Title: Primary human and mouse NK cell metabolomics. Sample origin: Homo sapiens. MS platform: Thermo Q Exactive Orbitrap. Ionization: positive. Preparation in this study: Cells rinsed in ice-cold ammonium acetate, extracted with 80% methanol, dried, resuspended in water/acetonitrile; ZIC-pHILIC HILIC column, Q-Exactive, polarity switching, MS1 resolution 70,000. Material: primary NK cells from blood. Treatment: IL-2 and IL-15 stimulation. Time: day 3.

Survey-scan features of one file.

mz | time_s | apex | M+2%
200.201 | 1004 | 4.1e3 | -
142.948 | 1008 | 1.1e4 | -
129.957 | 1008 | 1.1e4 | -
141.113 | 1008 | 5.7e3 | -
350.898 | 1008 | 4.8e3 | -
583.274 | 1008 | 4.6e3 | -
204.913 | 1008 | 4.5e3 | -
215.016 | 1008 | 3.7e3 | -
105.074 | 1008 | 3.5e3 | -
275.913 | 1008 | 3.5e3 | -
129.127 | 1008 | 3.2e3 | -
272.914 | 1011 | 4.8e3 | -
353.265 | 1011 | 4.5e3 | -
121.973 | 1011 | 4.1e3 | -
130.958 | 1015 | 6.4e3 | -
244.902 | 1015 | 5.5e3 | -
266.914 | 1015 | 3.7e3 | -
138.091 | 1015 | 3.2e3 | -
227.937 | 1018 | 6.3e3 | -
202.921 | 1022 | 5.5e4 | -
188.941 | 1022 | 1.2e4 | -
326.883 | 1022 | 4.5e3 | -
230.916 | 1022 | 3.7e3 | -
392.854 | 1022 | 3.3e3 | -
180.964 | 1025 | 2.6e4 | -
124.087 | 1025 | 5.7e3 | -
198.079 | 1025 | 3.4e3 | -
139.086 | 1025 | 3.2e3 | -
164.920 | 1029 | 9.4e3 | -
181.939 | 1029 | 5.9e3 | -
378.904 | 1029 | 4.7e3 | -
97.029 | 1029 | 4.3e3 | -
146.165 | 1029 | 3.5e3 | -
220.887 | 1029 | 3.3e3 | -
231.134 | 1029 | 3.2e3 | -
391.283 | 1032 | 3.7e3 | -
186.944 | 1036 | 8.2e4 | -
202.068 | 1036 | 3.9e4 | -
162.953 | 1036 | 1.2e4 | -
306.902 | 1036 | 4.8e3 | -
